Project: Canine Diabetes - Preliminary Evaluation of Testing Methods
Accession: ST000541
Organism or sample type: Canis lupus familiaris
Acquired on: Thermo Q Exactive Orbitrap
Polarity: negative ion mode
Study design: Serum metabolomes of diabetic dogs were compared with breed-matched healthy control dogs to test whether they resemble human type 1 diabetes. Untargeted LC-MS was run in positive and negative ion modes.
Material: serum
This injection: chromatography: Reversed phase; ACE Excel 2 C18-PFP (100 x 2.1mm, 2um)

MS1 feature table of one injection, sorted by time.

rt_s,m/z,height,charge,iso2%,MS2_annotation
29,116.9829,4.1e6,-,-,C3HO5-
29,220.9394,1.1e6,-,-,
29,118.9986,5.7e5,-,-,C3H3O5-
32,88.9876,4.1e7,1,-,
35,202.9414,1.2e6,1,1,
36,174.9560,4.6e6,1,9,
36,218.9458,1.1e6,-,-,
36,178.9776,1.0e6,1,-,
36,262.9356,9.2e5,-,-,
36,146.9612,7.2e5,-,-,
36,172.9404,5.7e5,-,-,
37,200.9652,7.0e6,1,2,
37,91.0032,5.2e6,1,-,
37,156.9754,4.2e6,1,18,
37,110.9699,2.7e6,1,-,
37,312.9426,1.8e6,1,-,
37,424.9200,1.1e6,-,-,
37,242.9433,1.0e6,1,-,
37,378.9181,6.7e5,-,-,
37,310.9312,6.6e5,-,-,
38,246.9448,2.2e6,-,-,
38,314.9324,2.2e6,-,-,
38,290.9347,8.8e5,-,-,
38,224.9628,8.0e5,-,-,
38,446.9042,6.8e5,-,-,
38,84.9902,5.8e5,-,-,
39,248.9604,2.6e7,1,2,
39,316.9477,2.0e7,1,2,
39,180.9730,1.4e7,1,1,
39,384.9353,1.3e7,1,-,
39,452.9228,9.6e6,-,-,
39,520.9100,6.5e6,-,-,
39,332.9218,5.4e5,-,-,
40,112.9856,7.5e7,1,1,
40,96.9598,2.8e6,-,-,
40,374.9066,2.2e6,-,-,
40,376.9037,6.7e5,-,-,
40,444.8915,6.4e5,-,-,
40,512.8793,5.8e5,-,-,
40,296.8902,6.4e6,-,-,
40,238.9317,6.0e6,1,32,
40,298.8873,4.3e6,-,-,
40,170.9443,4.0e6,-,-,
40,306.9191,3.7e6,-,-,
40,364.8776,2.2e6,-,-,
40,366.8749,1.4e6,-,-,
40,172.9413,1.4e6,-,-,
40,308.9160,1.2e6,-,-,
40,300.8843,6.3e5,-,-,
41,102.9566,2.9e7,1,38,
41,228.9028,6.8e6,-,-,
41,230.8998,4.5e6,-,-,
41,404.7759,1.5e6,-,-,
42,92.9277,5.0e7,-,-,
42,94.9247,3.3e7,-,-,
42,268.8009,1.5e7,-,-,
42,278.8297,1.4e7,-,-,
42,276.8326,1.1e7,-,-,
42,266.8038,9.7e6,-,-,
42,270.7980,9.5e6,-,-,
42,218.8740,7.7e6,-,-,
42,210.8425,7.4e6,-,-,
42,220.8711,7.2e6,-,-,
42,280.8267,6.8e6,-,-,
42,208.8455,5.8e6,-,-,
42,96.9218,5.5e6,-,-,
42,336.7885,4.2e6,-,-,
42,160.9154,4.0e6,-,-,
42,212.8397,3.7e6,-,-,
42,346.8172,3.0e6,-,-,
42,272.7952,2.9e6,-,-,
42,162.9125,2.7e6,-,-,
42,334.7914,2.6e6,-,-,
42,338.7854,2.6e6,-,-,
42,222.8681,2.6e6,-,-,
42,452.7061,2.0e6,-,-,
42,284.7752,1.7e6,-,-,
42,454.7031,1.6e6,-,-,
42,294.8036,1.6e6,-,-,
42,394.7470,1.6e6,-,-,
42,108.9018,1.5e6,-,-,
42,282.8238,1.4e6,-,-,
42,570.6201,1.4e6,-,-,
42,396.7441,1.2e6,-,-,
42,580.6492,1.2e6,-,-,
42,512.6619,1.2e6,-,-,
42,110.8990,1.1e6,-,-,
42,286.7723,1.1e6,-,-,
42,292.8067,1.0e6,-,-,
42,572.6163,9.9e5,-,-,
42,456.7001,9.8e5,-,-,
42,522.6905,9.7e5,-,-,
42,282.7779,9.6e5,-,-,
42,568.6235,9.5e5,-,-,
42,510.6645,9.4e5,-,-,
42,450.7087,8.7e5,-,-,
42,296.8008,8.2e5,-,-,
42,340.7825,8.1e5,-,-,
42,392.7500,8.0e5,-,-,
42,214.8365,7.4e5,-,-,
42,514.6584,6.9e5,-,-,
42,352.7623,6.8e5,-,-,
42,226.8163,6.4e5,-,-,
42,398.7411,5.7e5,-,-,
42,274.7921,5.3e5,-,-,
42,225.0614,2.2e7,-,-,
43,179.0562,4.3e7,1,-,
43,154.0622,1.7e7,-,-,
43,152.8837,1.2e7,-,-,
43,150.8866,1.1e7,-,-,
43,89.0240,9.0e6,-,-,
43,161.0456,7.0e6,-,-,
43,119.0350,5.5e6,-,-,
43,113.0243,5.0e6,-,-,
43,326.7593,4.3e6,-,-,
43,101.0242,4.1e6,-,-,
43,143.0350,4.0e6,-,-,
43,154.8808,4.0e6,-,-,
43,328.7566,3.3e6,-,-,
43,386.7153,2.4e6,-,-,
43,384.7182,2.3e6,-,-,
43,324.7623,2.3e6,-,-,
43,444.6740,1.8e6,-,-,
43,502.6326,1.7e6,-,-,
43,442.6770,1.5e6,-,-,
43,131.0350,1.4e6,-,-,
43,131.0462,9.9e5,-,-,
43,382.7211,7.6e5,-,-,
43,138.8753,7.5e5,-,-,
43,136.8776,6.5e5,-,-,
43,440.6795,5.6e5,-,-,
43,344.7310,5.3e5,-,-,
44,124.0074,2.3e7,1,4,C2H7NO3S [M-H]-
44,145.0619,2.2e7,1,-,
44,181.9659,6.0e6,-,-,
44,203.0209,3.1e6,-,-,
44,325.1254,2.6e6,-,-,
44,183.9631,2.3e6,-,-,
44,78.9182,1.8e6,-,-,
44,262.9757,1.8e6,-,-,
44,231.0265,1.7e6,-,-,
44,239.9247,1.5e6,-,-,
44,318.9374,1.3e6,-,-,
44,304.0705,1.2e6,-,-,
44,205.0179,1.1e6,-,-,
44,209.0815,1.1e6,-,-,
44,173.1046,9.2e5,-,-,
44,338.9634,6.9e5,-,-,
44,233.0242,6.7e5,-,-,
44,166.8604,6.4e5,-,-,
44,168.8575,6.3e5,-,-,
44,215.0328,1.6e9,1,33,
44,218.0326,3.7e7,1,2,
44,213.0176,2.2e7,1,-,
44,177.0405,1.2e7,-,-,
44,193.0353,9.4e6,1,-,
44,159.0298,6.0e6,1,-,
44,178.0485,5.5e6,-,-,
44,175.0248,4.6e6,-,-,
44,393.0805,2.6e6,-,-,
44,117.0193,2.4e6,-,-,
44,87.0083,2.3e6,-,-,
44,281.0043,2.3e6,-,-,
44,357.1034,1.7e6,-,-,
44,176.0330,1.7e6,-,-,
44,173.0095,1.3e6,-,-,
44,229.0123,1.3e6,-,-,
44,216.9476,1.3e6,-,-,
44,283.0576,1.3e6,-,-,
44,395.0771,1.2e6,-,-,
44,183.0071,1.2e6,-,-,
44,355.0877,9.2e5,-,-,
44,141.0195,8.3e5,-,-,
44,357.0598,8.2e5,-,-,
44,157.0140,7.7e5,-,-,
44,247.0220,6.7e5,-,-,
44,283.0009,6.2e5,-,-,
44,146.9935,5.5e5,-,-,
44,225.0991,6.9e6,1,-,
44,155.0116,3.0e6,-,-,
44,103.0034,2.3e6,-,-,
44,207.0150,1.3e6,-,-,
44,217.1174,1.2e6,-,-,
44,189.0037,1.2e6,-,-,
44,157.0088,9.7e5,-,-,
44,219.0143,9.2e5,-,-,
44,99.0084,8.9e5,-,-,
44,142.9984,8.9e5,-,-,
44,181.0381,8.5e5,-,-,
44,100.0163,8.2e5,-,-,
44,375.0698,5.6e5,-,-,
45,367.1050,2.9e7,1,4,
45,197.0223,1.3e7,1,31,
45,366.1086,8.2e6,-,-,
45,241.0295,1.8e6,-,-,
45,214.7092,8.6e5,-,-,
45,547.1685,6.5e5,-,-,
45,195.0509,1.1e7,1,-,
45,161.0091,1.4e6,-,-,
45,130.9986,1.2e6,-,-,
45,126.9872,8.0e5,-,-,
45,127.0036,7.6e5,-,-,
45,555.1551,7.3e5,-,-,
45,205.0521,6.8e5,-,-,
45,205.0352,6.3e5,-,-,
45,124.9914,1.7e7,-,-,
45,80.9743,1.0e7,-,-,
45,221.0298,7.5e6,1,-,
45,82.9714,4.6e6,-,-,
45,129.0194,4.5e6,-,-,C5H5O4-
45,115.0036,1.9e6,-,-,
45,209.0303,1.7e6,-,-,
45,239.0413,1.6e6,-,-,
45,237.0250,1.4e6,-,-,
45,147.0298,1.1e6,-,-,
45,158.9934,8.5e5,-,-,
45,122.9758,6.9e5,-,-,
45,211.0018,6.5e5,-,-,
45,167.9972,5.8e5,-,-,
45,410.0984,5.7e5,-,-,
45,160.0381,5.4e5,-,-,
45,223.0455,7.8e7,1,2,C7H11O8-
45,78.9182,4.5e6,-,-,
45,80.9162,4.4e6,-,-,
45,163.0182,9.4e5,-,-,
45,195.9926,9.3e5,-,-,
45,383.0995,9.2e5,-,-,
45,204.0038,8.0e5,-,-,
45,447.0991,6.6e5,-,-,
46,258.9820,1.8e7,1,101,
46,411.0950,2.9e6,1,-,
46,251.0406,1.2e6,-,-,
46,267.0356,9.8e5,-,-,
46,152.9957,9.1e5,-,-,
46,146.0459,1.1e7,1,-,
46,165.0404,5.4e6,1,-,
46,292.0719,1.5e6,-,-,
46,295.0475,1.2e6,-,-,
46,132.9950,1.1e6,-,-,
46,353.0901,7.4e5,-,-,
46,154.8984,7.1e5,-,-,
46,163.0248,5.0e6,1,-,
46,323.0788,4.5e6,-,-,
46,199.9691,2.9e6,-,-,
46,277.0366,2.9e6,-,-,
46,344.1018,2.0e6,1,-,
46,257.0541,1.9e6,1,28,
46,239.1144,1.6e6,-,-,
46,118.9987,1.2e6,-,-,C3H3O5-
46,322.0824,1.2e6,-,-,
46,179.0200,1.0e6,-,-,
46,185.0219,6.9e5,-,-,
46,276.0402,6.8e5,-,-,
46,138.9707,5.6e5,-,-,
46,256.0598,5.6e5,-,-,
47,174.0883,2.9e7,1,1,
47,164.0387,7.5e6,-,-,
47,210.0653,6.1e6,1,33,
47,131.0826,3.9e6,1,-,
47,377.0854,3.5e6,1,29,
47,242.0432,3.2e6,-,-,
47,232.0468,3.2e6,-,-,
47,269.0511,3.0e6,1,-,
47,126.9051,2.0e6,-,-,
47,279.0525,1.2e6,-,-,
47,315.0931,1.0e6,-,-,
47,244.0404,1.0e6,-,-,
47,75.0081,9.3e5,-,-,
47,234.0441,8.2e5,-,-,
47,200.0154,7.7e5,-,-,
47,189.0216,6.3e5,-,-,
48,135.0300,5.9e7,1,1,
48,197.8079,2.9e6,-,-,
48,195.8110,2.6e6,-,-,
48,207.0509,2.0e6,1,-,C7H11O7-
48,199.8051,1.6e6,-,-,
48,146.9467,1.5e6,-,-,
48,160.8419,1.5e6,-,-,
48,296.0621,1.3e6,-,-,
48,162.8392,1.3e6,-,-,
48,308.0988,5.4e5,-,-,
48,157.0367,3.9e7,1,1,
48,152.0484,6.0e6,1,37,
48,193.0133,5.9e6,-,-,
48,195.0103,1.9e6,-,-,
48,114.0309,8.0e5,-,-,
48,247.0313,6.0e5,-,-,
48,158.0336,5.9e5,-,-,
48,431.1042,5.3e5,-,-,
49,191.0197,5.2e6,1,-,
49,162.0771,2.7e6,1,-,
49,152.0023,1.5e6,-,-,
49,206.0669,1.2e6,-,-,
49,178.9834,7.7e5,-,-,
50,207.0146,4.8e6,1,2,C6H7O8-
50,199.0378,3.6e6,1,33,
50,209.0665,2.7e6,-,-,
50,282.0829,1.2e6,-,-,
50,174.0459,5.7e5,-,-,
51,149.0455,6.0e6,1,1,
51,105.0191,3.7e6,1,-,C3H5O4-
51,200.9652,3.7e6,1,2,
51,110.9756,2.3e6,-,-,
51,132.0303,2.0e6,1,-,C4H6NO4-
51,110.9699,1.8e6,1,-,
51,180.0336,1.1e6,-,-,
51,228.9963,7.8e5,1,-,
51,211.0281,9.1e5,1,-,
52,187.0472,3.1e6,1,-,
52,220.9394,1.4e6,1,6,
52,277.0423,9.8e5,-,-,
52,223.0239,9.4e5,-,-,
52,182.0128,7.8e5,-,-,
52,323.0731,6.1e5,1,-,
52,233.0777,5.2e5,-,-,
54,276.0658,7.2e5,1,-,
55,130.0622,2.0e6,-,-,
55,274.1045,7.9e5,1,-,
55,88.0401,6.5e5,-,-,
55,188.1040,7.0e6,1,-,
55,103.0035,1.3e6,-,-,
55,278.0993,5.2e5,1,-,
56,182.0459,5.9e5,-,-,
57,226.9963,6.8e5,1,-,
57,147.0299,5.8e5,1,-,
57,208.9857,5.4e5,-,-,
58,119.0350,1.2e7,1,1,C4H7O4-
58,206.1033,7.9e6,1,1,
58,250.0931,5.0e6,1,2,
58,340.0883,3.6e6,1,3,
58,146.0823,2.8e6,1,-,
58,166.0179,2.1e6,1,5,
58,196.0745,2.0e6,1,33,
58,281.0149,9.8e5,1,-,
58,501.1938,7.4e5,1,-,
58,258.0647,6.6e5,1,-,
58,173.0931,7.1e6,1,1,
58,155.0463,7.3e5,-,-,
60,196.0285,7.1e5,-,-,C5H10NO5S-
62,173.0567,7.2e5,1,-,
63,144.0302,8.6e5,1,-,
63,156.9754,5.7e5,1,8,
64,133.0143,4.9e6,1,1,C4H5O5-
65,146.0459,1.2e6,1,-,
65,196.0727,7.4e5,-,-,N-Acetylhistidine; C8H11N3O3 [M-H]-
66,124.9914,1.5e7,1,4,
67,220.9394,3.6e6,1,4,
67,174.9560,1.3e6,1,-,
67,160.8420,1.2e6,1,95,
67,175.0247,5.3e5,-,-,
68,112.9856,1.9e7,1,-,
68,119.0350,1.3e7,1,1,C4H7O4-
68,116.0717,1.5e6,1,-,C5H10NO2-
72,116.0352,1.0e6,-,-,
72,157.0117,2.1e6,1,-,
72,146.9830,8.0e5,-,-,
73,201.0379,6.4e6,1,2,
73,201.0016,1.4e6,1,-,C5H6NaO7-
73,263.0082,1.2e6,1,-,
73,269.0877,1.0e6,1,-,C9H17O9-
73,71.0132,5.9e5,-,-,
73,96.9691,5.7e5,-,-,
73,208.9737,5.5e5,-,-,
73,218.9821,5.4e5,-,-,
74,89.0239,4.7e8,1,1,
74,88.9876,6.6e7,-,-,
74,133.0142,2.1e7,1,1,
74,187.0418,9.5e6,1,2,
74,87.0085,4.5e6,1,-,C3H3O3-
74,186.0455,2.4e6,-,-,
74,177.0404,1.9e6,1,-,
74,131.0462,1.7e6,-,-,
74,146.0822,1.7e6,1,-,
74,149.0091,1.0e6,1,-,C4H5O6-
74,224.0234,8.5e5,-,-,
74,117.0193,7.0e5,-,-,C4H5O4-
74,129.0166,5.6e5,-,-,
75,278.1243,1.6e6,1,-,C11H20NO7-
77,187.1087,9.4e5,1,-,
78,187.0723,6.0e6,1,1,C7H11N2O4-
78,254.9815,3.3e6,1,3,C6H7O9S-
80,178.0543,1.0e6,-,-,
83,111.0199,5.9e5,-,-,
85,148.0438,2.3e6,1,4,C5H10NO2S-
86,243.0621,3.1e6,1,1,Pseudouridine; C9H12N2O6 [M-H]-
86,333.0576,7.8e5,1,-,
92,147.0299,6.8e5,1,-,C5H7O5-
95,272.0888,1.2e7,1,2,
95,318.0941,1.0e7,1,2,
95,362.0841,6.4e6,1,3,
95,308.0655,2.8e6,1,30,
95,370.0558,2.7e6,1,4,
95,174.9560,1.6e6,-,-,
95,346.0890,6.2e5,1,-,
95,591.1904,5.9e5,1,9,
95,391.0627,5.9e5,1,4,
95,386.0817,5.5e5,1,-,
95,301.0678,5.3e5,1,-,
98,129.0194,2.7e6,1,1,
98,173.9866,2.2e6,1,4,C5H4NO4S-
